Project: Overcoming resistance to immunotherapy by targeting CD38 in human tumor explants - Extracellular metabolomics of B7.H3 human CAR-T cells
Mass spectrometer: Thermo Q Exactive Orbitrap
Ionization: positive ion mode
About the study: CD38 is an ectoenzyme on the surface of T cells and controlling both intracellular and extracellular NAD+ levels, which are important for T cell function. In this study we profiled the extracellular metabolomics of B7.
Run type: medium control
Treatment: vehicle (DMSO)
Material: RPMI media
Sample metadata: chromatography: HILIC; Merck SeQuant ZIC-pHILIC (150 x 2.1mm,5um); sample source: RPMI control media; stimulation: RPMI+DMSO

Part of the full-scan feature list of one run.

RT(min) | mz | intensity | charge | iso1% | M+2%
0.08 | 97.076 | 3.2e6 | - | - | -
0.08 | 101.071 | 3.1e6 | - | - | -
0.08 | 122.071 | 2.9e6 | - | - | -
0.08 | 154.098 | 2.8e6 | - | - | -
0.08 | 110.071 | 2.7e6 | - | - | -
0.08 | 179.093 | 2.7e6 | - | - | -
0.08 | 85.076 | 2.5e6 | - | - | -
0.08 | 193.109 | 2.3e6 | - | - | -
0.08 | 136.087 | 2.2e6 | - | - | -
0.08 | 163.098 | 2.2e6 | - | - | -
0.08 | 128.082 | 1.9e6 | - | - | -
0.08 | 125.082 | 1.9e6 | - | - | -
0.08 | 155.093 | 1.9e6 | - | - | -
0.08 | 152.082 | 1.9e6 | - | - | -
0.08 | 149.082 | 1.9e6 | - | - | -
0.08 | 117.066 | 1.8e6 | - | - | -
0.08 | 115.087 | 1.7e6 | - | - | -
0.08 | 145.097 | 1.7e6 | - | - | -
0.08 | 170.093 | 1.7e6 | - | - | -
0.08 | 139.098 | 1.7e6 | - | - | -
0.08 | 220.120 | 1.7e6 | - | - | -
0.08 | 138.066 | 1.7e6 | - | - | -
0.08 | 181.109 | 1.6e6 | - | - | -
0.08 | 126.103 | 1.6e6 | - | - | -
0.08 | 103.087 | 1.6e6 | - | - | -
0.08 | 175.098 | 1.6e6 | - | - | -
0.08 | 167.093 | 1.6e6 | - | - | -
0.08 | 168.113 | 1.6e6 | - | - | -
0.08 | 123.067 | 1.5e6 | - | - | -
0.08 | 113.071 | 1.5e6 | - | - | -
0.08 | 217.120 | 1.4e6 | - | - | -
0.08 | 202.109 | 1.4e6 | - | - | -
0.08 | 127.087 | 1.4e6 | - | - | -
0.08 | 169.109 | 1.4e6 | - | - | -
0.08 | 144.113 | 1.4e6 | - | - | -
0.08 | 164.093 | 1.4e6 | - | - | -
0.08 | 165.077 | 1.4e6 | - | - | -
0.08 | 164.082 | 1.3e6 | - | - | -
0.08 | 194.104 | 1.3e6 | - | - | -
0.08 | 206.104 | 1.3e6 | - | - | -
